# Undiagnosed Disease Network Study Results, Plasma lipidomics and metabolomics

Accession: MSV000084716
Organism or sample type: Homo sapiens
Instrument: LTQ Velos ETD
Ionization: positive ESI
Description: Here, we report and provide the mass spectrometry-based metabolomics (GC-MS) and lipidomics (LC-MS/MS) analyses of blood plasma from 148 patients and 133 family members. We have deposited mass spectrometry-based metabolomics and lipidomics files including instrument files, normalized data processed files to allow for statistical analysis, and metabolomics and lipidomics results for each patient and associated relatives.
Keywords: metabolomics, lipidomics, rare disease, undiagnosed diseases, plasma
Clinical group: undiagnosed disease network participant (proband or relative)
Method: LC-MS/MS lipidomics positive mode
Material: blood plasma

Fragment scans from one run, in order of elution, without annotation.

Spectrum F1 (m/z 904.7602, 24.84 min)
Product m/z	RelativeIntensity
577.454	94
587.373	60
613.386	100
647.458	27
648.495	23
851.666	65
853.679	70
869.554	89
885.865	31
886.658	84

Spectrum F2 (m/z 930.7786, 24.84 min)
Product m/z	RelativeIntensity
493.351	10
603.449	65
611.330	11
613.396	78
837.628	10
877.583	50
879.594	53
895.552	100
911.562	17
912.631	74

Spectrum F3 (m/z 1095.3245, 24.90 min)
Product m/z	RelativeIntensity
433.304	46
811.427	40
969.619	44
1008.066	64
1022.073	48
1033.842	57
1056.123	43
1076.863	40
1077.946	100
1078.687	94

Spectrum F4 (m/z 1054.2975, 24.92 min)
Product m/z	RelativeIntensity
147.066	34
149.045	57
221.085	90
281.051	100
299.061	40
341.018	61
355.070	71
356.070	42
359.029	29
415.037	28

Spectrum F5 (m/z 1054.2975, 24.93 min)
Product m/z	RelativeIntensity
147.066	34
149.045	50
221.085	97
225.043	37
281.051	100
299.062	45
341.018	78
355.070	96
359.029	32
415.037	39

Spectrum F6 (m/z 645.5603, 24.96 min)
Product m/z	RelativeIntensity
277.234	95
357.274	45
367.321	22
369.320	100
383.268	22
425.357	17
437.349	35
451.349	19
533.423	23
627.567	52

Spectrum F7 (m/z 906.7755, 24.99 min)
Product m/z	RelativeIntensity
184.074	100

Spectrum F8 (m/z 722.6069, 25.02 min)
Product m/z	RelativeIntensity
369.319	65
425.312	20
465.343	18
477.330	12
521.460	21
687.578	17
703.865	15
704.640	37
705.440	100
722.614	25

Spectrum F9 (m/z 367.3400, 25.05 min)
Product m/z	RelativeIntensity
133.016	74
145.007	95
147.026	74
159.059	100
173.060	46
187.073	40
219.169	61
227.139	47
241.147	77
255.167	67

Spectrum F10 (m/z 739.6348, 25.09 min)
Product m/z	RelativeIntensity
369.273	9
467.274	7
549.607	5
651.423	5
679.240	10
681.499	7
703.734	5
704.577	11
721.620	100
722.717	12

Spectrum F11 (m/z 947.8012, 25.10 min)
Product m/z	RelativeIntensity
264.160	11
663.595	17
664.465	27
665.529	16
690.523	18
691.463	10
871.773	10
928.890	19
929.733	100
930.869	12

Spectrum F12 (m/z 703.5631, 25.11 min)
Product m/z	RelativeIntensity
319.132	27
335.123	100
407.246	9
563.360	36
603.397	13
614.378	13
615.407	19
632.364	31
685.453	98
686.464	14

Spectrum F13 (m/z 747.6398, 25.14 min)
Product m/z	RelativeIntensity
432.202	19
491.224	67
659.654	17
686.910	22
687.561	25
689.598	14
711.536	15
728.647	48
729.694	100
730.658	77

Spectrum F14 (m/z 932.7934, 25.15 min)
Product m/z	RelativeIntensity
577.548	14
603.458	27
615.500	52
641.484	13
649.465	17
879.766	34
881.731	45
897.704	100
913.827	21
914.754	65

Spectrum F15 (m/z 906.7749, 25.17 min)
Product m/z	RelativeIntensity
95.085	7
184.074	100
199.148	7
213.163	8
285.221	7
311.237	36
312.240	11
577.517	8
649.522	6
906.763	84

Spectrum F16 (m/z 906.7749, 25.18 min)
Product m/z	RelativeIntensity
311.183	39
577.515	100
578.500	38
615.529	42
623.496	91
624.495	74
649.521	84
650.510	73
871.691	82
888.759	68

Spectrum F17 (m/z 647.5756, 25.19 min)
Product m/z	RelativeIntensity
279.132	79
359.216	100
367.229	62
369.262	40
371.223	65
385.235	55
439.262	85
453.274	39
535.350	41
629.441	42

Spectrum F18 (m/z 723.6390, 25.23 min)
Product m/z	RelativeIntensity
337.312	15
369.327	44
397.289	18
632.599	15
649.425	16
663.611	51
687.458	19
704.792	31
705.624	69
706.590	100

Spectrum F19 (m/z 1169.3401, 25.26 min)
Product m/z	RelativeIntensity
369.451	34
801.650	62
823.577	33
835.709	66
1023.910	31
1109.901	58
1112.963	30
1124.276	43
1151.899	89
1152.880	100

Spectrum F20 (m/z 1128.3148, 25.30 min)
Product m/z	RelativeIntensity
147.066	34
149.045	56
221.085	100
225.043	43
281.051	91
299.062	33
341.018	82
342.018	34
355.070	71
356.071	37

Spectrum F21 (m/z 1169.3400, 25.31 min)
Product m/z	RelativeIntensity
462.376	35
880.831	24
890.741	38
1023.186	38
1081.109	26
1084.697	35
1109.057	77
1109.917	34
1151.178	85
1152.013	100

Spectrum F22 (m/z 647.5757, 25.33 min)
Product m/z	RelativeIntensity
279.181	100
359.242	97
367.267	60
369.310	43
371.231	64
385.270	53
439.280	77
453.318	34
535.373	38
629.529	70

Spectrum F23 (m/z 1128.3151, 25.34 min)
Product m/z	RelativeIntensity
149.045	53
207.033	35
221.085	100
225.043	42
266.999	36
281.051	98
299.062	45
341.018	93
355.071	87
359.029	40

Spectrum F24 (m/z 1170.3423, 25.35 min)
Product m/z	RelativeIntensity
837.603	58
865.688	28
919.297	21
958.847	27
996.084	28
1109.870	23
1111.929	31
1113.495	20
1153.833	100
1155.051	24

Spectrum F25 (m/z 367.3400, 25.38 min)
Product m/z	RelativeIntensity
133.020	57
145.002	100
147.075	70
159.062	92
173.086	38
187.111	31
219.200	62
227.167	30
241.189	62
255.219	55

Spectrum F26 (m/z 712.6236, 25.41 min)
Product m/z	RelativeIntensity
325.214	100
326.217	31
343.224	96
344.227	24
345.242	7
369.350	5

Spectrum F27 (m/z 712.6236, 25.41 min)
Product m/z	RelativeIntensity
325.130	26
326.208	6
327.133	6
343.166	37
344.134	11
345.166	28
369.271	100
563.425	10
595.472	14
663.512	7

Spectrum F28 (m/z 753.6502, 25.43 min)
Product m/z	RelativeIntensity
183.902	41
261.187	77
369.341	32
385.317	25
469.292	24
497.480	30
525.392	57
543.421	24
734.652	23
735.639	100

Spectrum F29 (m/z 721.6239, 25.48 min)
Product m/z	RelativeIntensity
351.239	12
643.623	10
647.428	10
661.557	18
663.668	11
689.198	10
702.696	20
703.675	100
704.696	30
721.615	65

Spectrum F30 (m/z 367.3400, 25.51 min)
Product m/z	RelativeIntensity
133.014	76
144.978	100
147.036	72
159.022	95
161.037	37
173.060	45
187.075	39
219.136	61
241.133	70
255.206	71

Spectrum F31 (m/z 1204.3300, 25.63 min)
Product m/z	RelativeIntensity
280.997	63
341.022	49
355.039	74
356.090	25
429.019	100
430.049	40
431.120	36
503.044	50
504.115	32
505.086	31

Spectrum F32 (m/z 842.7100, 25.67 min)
Product m/z	RelativeIntensity
545.416	15
546.404	33
547.383	35
548.396	7
549.401	6
596.431	24
597.415	30
807.618	12
824.944	18
825.650	100

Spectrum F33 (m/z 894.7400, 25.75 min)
Product m/z	RelativeIntensity
595.486	7
596.475	20
597.505	27
598.491	34
599.480	28
600.455	4
859.720	8
876.784	35
877.729	100

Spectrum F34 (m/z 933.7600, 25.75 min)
Product m/z	RelativeIntensity
95.086	55
109.101	64
149.134	53
184.074	66
194.865	46
311.238	100
313.253	93
337.254	64
339.267	93
609.577	47

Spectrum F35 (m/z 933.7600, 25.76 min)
Product m/z	RelativeIntensity
577.546	59
578.541	38
603.552	27
649.563	38
651.497	100
677.492	58
882.750	27
898.693	65
915.766	83
916.781	36

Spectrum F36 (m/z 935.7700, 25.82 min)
Product m/z	RelativeIntensity
606.555	38
650.431	49
651.395	58
652.497	76
653.458	64
678.600	33
679.483	37
875.639	46
916.861	61
917.801	100

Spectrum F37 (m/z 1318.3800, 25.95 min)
Product m/z	RelativeIntensity
1035.694	47
1187.083	64
1230.370	75
1244.204	58
1260.229	87
1280.368	96
1286.851	53
1299.143	66
1299.937	95
1301.061	100

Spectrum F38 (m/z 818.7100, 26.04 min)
Product m/z	RelativeIntensity
518.460	13
519.454	14
521.468	19
522.467	34
523.445	30
547.436	13
573.463	16
601.486	20
783.650	25
801.669	100

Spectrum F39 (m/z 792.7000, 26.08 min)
Product m/z	RelativeIntensity
495.377	42
496.362	87
497.358	64
518.358	43
546.374	45
547.368	45
574.412	38
757.558	53
774.675	49
775.595	100

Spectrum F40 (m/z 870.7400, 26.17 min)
Product m/z	RelativeIntensity
572.440	13
573.472	20
574.482	18
575.458	17
597.487	8
598.492	17
599.465	20
835.686	9
852.666	16
853.674	100

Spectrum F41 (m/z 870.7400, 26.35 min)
Product m/z	RelativeIntensity
573.432	14
574.423	31
575.423	31
576.437	6
577.432	7
596.391	21
597.402	23
835.629	10
852.774	16
853.619	100

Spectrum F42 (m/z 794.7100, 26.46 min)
Product m/z	RelativeIntensity
494.433	100
495.418	86
496.430	52
520.451	56
521.457	78
522.438	94
523.444	77
548.464	61
549.467	77
777.680	54

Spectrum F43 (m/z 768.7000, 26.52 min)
Product m/z	RelativeIntensity
468.374	83
469.357	61
494.398	92
495.376	100
496.375	38
522.418	43
523.413	60
551.451	44
578.487	38
579.463	68

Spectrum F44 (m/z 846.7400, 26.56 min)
Product m/z	RelativeIntensity
546.477	18
547.456	23
548.480	27
549.501	31
574.490	27
575.482	28
600.490	17
601.495	23
811.696	17
829.710	100

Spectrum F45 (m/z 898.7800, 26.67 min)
Product m/z	RelativeIntensity
597.475	8
598.470	22
599.495	26
600.480	23
601.455	23
602.469	19
603.480	15
863.672	7
880.712	39
881.668	100

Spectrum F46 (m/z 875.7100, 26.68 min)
Product m/z	RelativeIntensity
573.497	4
575.504	6
593.465	17
595.489	36
597.482	50
619.457	41
621.457	19
857.726	5
858.732	3
875.702	100

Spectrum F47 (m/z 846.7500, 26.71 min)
Product m/z	RelativeIntensity
547.399	15
549.434	22
550.454	34
551.444	35
572.451	15
573.425	24
575.519	17
601.453	20
811.588	22
829.641	100

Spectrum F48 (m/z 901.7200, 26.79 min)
Product m/z	RelativeIntensity
597.415	12
599.432	9
601.469	12
617.375	14
619.400	78
621.425	74
623.423	100
624.425	8
645.400	10
883.706	15

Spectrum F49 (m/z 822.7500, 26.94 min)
Product m/z	RelativeIntensity
521.422	34
522.437	100
523.414	99
548.470	46
549.464	74
550.468	73
551.447	83
576.484	41
577.469	53
805.608	50

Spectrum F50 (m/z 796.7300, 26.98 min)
Product m/z	RelativeIntensity
496.410	90
497.409	59
521.435	36
522.427	100
523.412	97
524.421	47
525.434	41
550.451	82
551.449	82
579.468	37

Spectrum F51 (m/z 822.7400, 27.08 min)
Product m/z	RelativeIntensity
522.406	65
523.392	77
524.388	59
525.411	54
548.419	73
549.420	100
550.430	49
551.415	52
576.453	42
577.440	63

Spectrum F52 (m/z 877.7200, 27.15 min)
Product m/z	RelativeIntensity
573.454	7
575.448	9
577.468	11
595.434	67
597.444	51
599.449	63
621.412	100
623.433	15
859.641	13
860.676	7

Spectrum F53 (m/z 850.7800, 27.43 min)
Product m/z	RelativeIntensity
549.492	35
550.476	100
551.443	96
576.472	54
577.486	72
578.484	46
579.471	46
604.508	18
605.503	26
833.693	29

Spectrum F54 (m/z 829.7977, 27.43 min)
Product m/z	RelativeIntensity
95.085	6
109.101	4
225.222	10
272.297	8
523.473	47
570.548	100

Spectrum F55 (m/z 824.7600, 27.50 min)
Product m/z	RelativeIntensity
523.429	28
524.406	72
525.414	71
549.434	24
550.433	88
551.408	100
553.435	20
578.442	40
579.445	52
807.600	19

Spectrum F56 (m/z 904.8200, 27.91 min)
Product m/z	RelativeIntensity
603.603	36
604.565	100
605.481	57
886.800	8
887.745	16

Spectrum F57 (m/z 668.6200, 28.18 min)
Product m/z	RelativeIntensity
369.276	34
370.285	100
371.316	74
650.505	5
651.510	10

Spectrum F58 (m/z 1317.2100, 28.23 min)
Product m/z	RelativeIntensity
1074.135	7
1149.352	7
1230.263	6
1276.016	8
1281.244	8
1298.035	6
1299.004	78
1299.842	23
1314.022	7
1317.201	100

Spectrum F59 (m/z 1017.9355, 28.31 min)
Product m/z	RelativeIntensity
369.260	100
493.325	7
565.472	6
647.459	23
649.460	53

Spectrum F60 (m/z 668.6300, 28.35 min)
Product m/z	RelativeIntensity
311.218	6
369.293	35
370.347	100
371.251	80
413.299	7
473.357	5
581.287	8
609.887	7
650.604	18
651.545	17

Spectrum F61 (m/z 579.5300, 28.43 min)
Product m/z	RelativeIntensity
123.040	17
137.042	21
151.060	13
221.171	10
239.163	100
240.181	14
249.235	14
265.229	37
266.252	38
267.229	60

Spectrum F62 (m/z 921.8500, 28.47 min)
Product m/z	RelativeIntensity
592.547	26
593.611	24
620.648	32
621.599	55
622.640	50
633.580	25
634.604	23
904.030	26
904.801	24
921.838	100

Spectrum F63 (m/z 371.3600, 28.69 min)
Product m/z	RelativeIntensity
161.099	38
216.182	41
230.179	35
243.177	44
244.202	100
258.249	55
259.237	35
260.242	65
274.268	54
288.293	53

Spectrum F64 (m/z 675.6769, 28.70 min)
Product m/z	RelativeIntensity
305.177	71
306.176	100
307.153	46
369.275	33
371.315	4
620.184	7
656.984	7
657.752	22
658.702	6

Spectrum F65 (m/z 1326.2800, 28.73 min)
Product m/z	RelativeIntensity
429.390	27
944.937	28
1150.371	26
1266.610	39
1268.062	23
1282.355	23
1290.478	44
1307.311	23
1308.402	100
1309.360	66

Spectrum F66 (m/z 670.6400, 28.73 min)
Product m/z	RelativeIntensity
303.042	30
369.418	51
370.353	100
371.453	38
513.236	20
555.450	18
612.455	17
652.503	56
653.490	46
654.133	20

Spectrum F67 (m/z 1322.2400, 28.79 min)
Product m/z	RelativeIntensity
1258.802	10
1262.330	23
1263.227	10
1264.980	12
1278.257	10
1287.200	18
1290.972	9
1303.489	13
1304.282	100
1305.167	15

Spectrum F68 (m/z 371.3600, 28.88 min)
Product m/z	RelativeIntensity
161.066	51
162.044	50
204.125	48
216.118	55
244.159	100
258.193	58
259.160	47
260.186	55
274.229	49
288.313	63

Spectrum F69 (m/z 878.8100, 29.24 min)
Product m/z	RelativeIntensity
577.478	78
578.518	41
579.460	100
603.478	6
604.488	22
605.479	94
861.707	15

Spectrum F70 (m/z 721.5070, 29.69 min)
Product m/z	RelativeIntensity
353.245	8
591.337	11
633.582	14
660.632	8
661.513	35
662.613	16
663.580	27
702.595	49
703.611	100
704.587	21

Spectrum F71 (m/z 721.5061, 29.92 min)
Product m/z	RelativeIntensity
660.746	12
661.547	30
662.584	12
663.640	40
675.873	12
685.609	12
686.864	10
702.672	73
703.655	100
704.593	36

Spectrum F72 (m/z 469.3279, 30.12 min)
Product m/z	RelativeIntensity
329.190	57
381.269	11
409.260	24
410.286	100
411.328	40
427.996	11
450.440	30
451.300	57
452.345	37
460.664	11

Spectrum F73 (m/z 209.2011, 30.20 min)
Product m/z	RelativeIntensity
113.031	7
139.082	31
149.012	63
151.052	11
152.104	6
153.201	13
166.983	56
167.882	5
182.231	53
191.024	100

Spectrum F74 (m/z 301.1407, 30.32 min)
Product m/z	RelativeIntensity
112.948	24
189.080	29
197.004	28
240.275	97
241.228	31
242.770	25
245.042	31
273.276	21
283.011	100
284.137	70

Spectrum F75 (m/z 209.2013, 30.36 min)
Product m/z	RelativeIntensity
135.142	9
138.994	33
148.932	65
151.094	6
153.156	8
163.162	9
167.006	47
167.986	8
182.159	51
191.031	100

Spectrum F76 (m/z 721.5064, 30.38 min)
Product m/z	RelativeIntensity
563.483	10
633.313	17
661.607	29
662.622	16
663.434	24
675.616	15
685.695	12
702.791	45
703.637	100
704.540	34

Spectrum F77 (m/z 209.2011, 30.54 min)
Product m/z	RelativeIntensity
109.083	5
139.049	40
149.004	58
163.179	5
166.195	18
167.117	37
168.099	4
182.126	52
182.979	5
191.060	100

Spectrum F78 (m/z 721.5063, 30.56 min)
Product m/z	RelativeIntensity
387.167	10
533.375	10
591.337	20
647.298	26
661.380	49
663.516	35
686.591	10
702.669	70
703.606	100
704.617	40

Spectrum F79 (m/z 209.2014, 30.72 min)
Product m/z	RelativeIntensity
135.176	8
139.132	34
149.036	55
151.071	10
153.129	11
163.177	14
166.859	61
182.206	71
191.116	100
192.080	11

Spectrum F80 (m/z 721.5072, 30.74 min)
Product m/z	RelativeIntensity
531.298	18
591.302	13
633.552	17
647.497	16
661.465	32
662.463	14
663.256	39
702.554	35
703.611	100
704.603	28

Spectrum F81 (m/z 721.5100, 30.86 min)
Product m/z	RelativeIntensity
123.042	91
179.067	44
181.083	37
184.073	53
197.079	51
211.096	47
255.122	56
368.144	36
371.164	100
372.167	55

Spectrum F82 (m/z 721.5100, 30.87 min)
Product m/z	RelativeIntensity
533.314	14
591.456	14
633.359	16
636.308	19
647.374	29
661.482	39
663.477	29
702.674	56
703.607	100
704.514	29

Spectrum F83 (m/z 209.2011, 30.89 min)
Product m/z	RelativeIntensity
100.109	13
138.969	42
149.037	86
150.962	10
151.966	15
153.121	12
167.149	44
182.132	63
191.063	100
192.015	10

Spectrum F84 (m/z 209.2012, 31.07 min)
Product m/z	RelativeIntensity
110.090	9
139.022	33
149.059	86
151.050	6
152.186	10
153.020	15
166.956	58
191.094	100
192.196	13

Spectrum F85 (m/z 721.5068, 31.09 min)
Product m/z	RelativeIntensity
589.559	10
591.422	11
647.399	9
660.186	10
661.110	18
661.746	21
663.564	35
702.752	48
703.685	100
704.664	18

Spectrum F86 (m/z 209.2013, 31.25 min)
Product m/z	RelativeIntensity
95.115	6
100.041	23
139.024	42
149.023	83
151.051	7
153.150	11
163.155	7
167.165	32
182.108	68
190.985	100

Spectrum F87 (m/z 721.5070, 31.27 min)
Product m/z	RelativeIntensity
591.382	17
633.461	30
660.941	16
661.592	21
662.680	19
663.510	38
687.180	18
702.675	62
703.515	100
704.555	20

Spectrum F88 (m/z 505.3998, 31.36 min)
Product m/z	RelativeIntensity
209.063	16
283.290	22
357.239	22
417.094	18
431.252	46
447.242	40
487.342	100
488.356	25
496.821	64
497.428	20

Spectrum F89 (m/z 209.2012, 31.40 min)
Product m/z	RelativeIntensity
100.079	15
139.028	27
148.983	61
152.190	8
153.096	11
163.098	9
166.087	10
167.027	32
182.235	36
191.036	100

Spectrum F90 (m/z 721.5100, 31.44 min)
Product m/z	RelativeIntensity
387.179	15
531.087	16
633.336	23
636.349	23
660.525	15
661.555	54
663.521	50
702.659	51
703.587	100
704.535	24

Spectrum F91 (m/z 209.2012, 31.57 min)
Product m/z	RelativeIntensity
100.120	18
135.128	6
139.109	36
149.041	81
153.202	8
163.123	13
166.963	51
177.143	6
182.213	59
190.986	100

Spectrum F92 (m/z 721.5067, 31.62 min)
Product m/z	RelativeIntensity
591.283	16
647.348	20
661.406	51
662.519	24
663.510	25
685.693	15
689.488	13
702.673	54
703.596	100
704.605	33

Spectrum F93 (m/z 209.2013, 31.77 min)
Product m/z	RelativeIntensity
135.166	5
137.946	5
139.058	21
149.010	83
153.144	20
163.145	12
167.020	48
167.975	9
191.009	100
192.166	10

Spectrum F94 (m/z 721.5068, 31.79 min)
Product m/z	RelativeIntensity
575.323	19
633.423	15
636.433	15
660.922	17
661.679	21
663.634	31
685.475	16
702.697	43
703.623	100
704.635	29

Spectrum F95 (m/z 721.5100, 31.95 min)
Product m/z	RelativeIntensity
123.042	67
143.893	40
181.081	58
195.100	68
197.079	77
329.164	46
371.162	100
372.166	67
383.056	36
426.875	32

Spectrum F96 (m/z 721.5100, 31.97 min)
Product m/z	RelativeIntensity
591.395	26
633.621	27
636.231	22
647.337	20
661.231	59
661.834	19
663.514	45
702.691	83
703.615	100
704.669	42

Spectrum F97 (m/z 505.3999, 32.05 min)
Product m/z	RelativeIntensity
283.078	41
357.120	39
417.301	27
431.245	70
445.329	45
447.229	42
487.375	84
488.280	32
496.729	100
497.445	25

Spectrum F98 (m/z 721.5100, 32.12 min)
Product m/z	RelativeIntensity
401.210	13
635.891	18
647.308	23
661.527	42
662.625	18
663.498	26
685.509	15
702.648	59
703.567	100
704.509	27

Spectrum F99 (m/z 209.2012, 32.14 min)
Product m/z	RelativeIntensity
100.092	15
139.085	26
148.961	70
153.203	14
166.194	12
167.038	30
167.917	6
182.066	37
190.977	100
192.151	10

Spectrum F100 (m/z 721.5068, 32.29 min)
Product m/z	RelativeIntensity
591.390	12
647.384	20
661.275	52
662.526	17
663.582	45
675.625	16
689.484	16
702.762	29
703.633	100
704.489	27

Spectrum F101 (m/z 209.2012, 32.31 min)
Product m/z	RelativeIntensity
100.093	14
139.032	28
149.058	66
152.081	8
153.180	13
167.049	25
177.219	8
182.170	46
191.044	100
192.096	8

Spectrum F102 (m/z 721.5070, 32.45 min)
Product m/z	RelativeIntensity
387.153	22
617.615	21
633.444	29
636.144	34
647.449	22
661.436	67
663.448	44
702.698	74
703.599	100
704.588	29

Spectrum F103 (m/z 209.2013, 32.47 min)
Product m/z	RelativeIntensity
134.926	13
139.040	33
148.957	91
151.061	16
152.090	6
153.010	9
163.113	8
167.077	38
182.088	71
190.960	100

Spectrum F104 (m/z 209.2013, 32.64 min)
Product m/z	RelativeIntensity
100.137	23
139.004	39
149.012	78
153.100	10
166.992	40
177.145	8
182.074	67
190.177	8
191.048	100
192.181	9

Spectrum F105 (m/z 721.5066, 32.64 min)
Product m/z	RelativeIntensity
123.042	98
137.058	37
181.084	42
184.073	31
197.079	61
255.122	38
311.145	33
357.149	57
371.163	100
372.167	69

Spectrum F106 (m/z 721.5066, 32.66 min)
Product m/z	RelativeIntensity
591.289	26
633.462	24
636.184	16
647.146	15
660.619	14
661.436	36
663.398	18
702.581	46
703.637	100
704.655	27

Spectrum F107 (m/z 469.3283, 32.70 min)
Product m/z	RelativeIntensity
329.249	19
381.200	2
409.248	8
410.148	31
411.290	7
450.342	7
451.303	18
452.294	10
460.798	5
469.323	100

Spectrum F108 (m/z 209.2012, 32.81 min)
Product m/z	RelativeIntensity
100.140	10
135.035	5
138.987	36
149.014	67
153.156	16
167.032	36
181.011	7
182.092	51
190.217	6
191.011	100

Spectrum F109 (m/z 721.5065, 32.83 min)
Product m/z	RelativeIntensity
591.325	23
636.021	26
647.356	18
660.786	12
661.544	23
663.352	27
685.346	20
702.750	36
703.609	100
704.659	28

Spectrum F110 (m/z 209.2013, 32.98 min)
Product m/z	RelativeIntensity
100.030	7
139.041	28
148.920	75
153.145	13
163.071	8
166.193	10
166.985	48
176.991	7
182.212	52
191.005	100

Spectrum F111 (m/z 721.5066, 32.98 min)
Product m/z	RelativeIntensity
123.041	79
137.058	43
181.084	92
195.099	40
197.079	77
255.119	51
357.149	40
371.163	100
372.166	63
373.152	41

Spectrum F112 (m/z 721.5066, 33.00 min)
Product m/z	RelativeIntensity
534.233	15
633.238	28
636.436	22
647.495	15
661.168	48
663.425	32
685.940	17
702.522	26
703.602	100
704.631	21

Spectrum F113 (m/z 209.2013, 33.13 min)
Product m/z	RelativeIntensity
100.125	12
124.116	6
139.043	30
149.026	88
166.111	12
167.057	45
168.042	8
181.122	10
182.174	67
190.983	100

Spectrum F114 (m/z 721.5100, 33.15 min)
Product m/z	RelativeIntensity
123.042	94
137.058	58
181.084	68
195.099	54
197.078	100
211.093	54
255.118	46
269.136	58
357.146	65
371.163	92

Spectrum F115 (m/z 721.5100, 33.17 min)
Product m/z	RelativeIntensity
531.314	15
575.398	16
633.396	27
636.352	14
661.469	36
662.477	16
663.436	33
702.604	42
703.696	100
704.522	27

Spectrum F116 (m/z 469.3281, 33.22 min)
Product m/z	RelativeIntensity
329.070	60
381.135	8
409.130	22
410.061	100
411.114	29
428.153	8
450.253	16
451.264	53
452.278	23
460.773	17

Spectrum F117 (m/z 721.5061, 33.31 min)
Product m/z	RelativeIntensity
123.042	91
137.058	45
181.084	67
195.099	44
197.079	52
211.094	41
255.120	51
357.147	48
371.164	100
372.163	68

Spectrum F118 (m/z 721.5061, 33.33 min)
Product m/z	RelativeIntensity
459.446	12
591.412	14
636.358	35
647.309	19
661.476	35
663.486	30
675.650	12
702.510	38
703.541	100
704.588	17
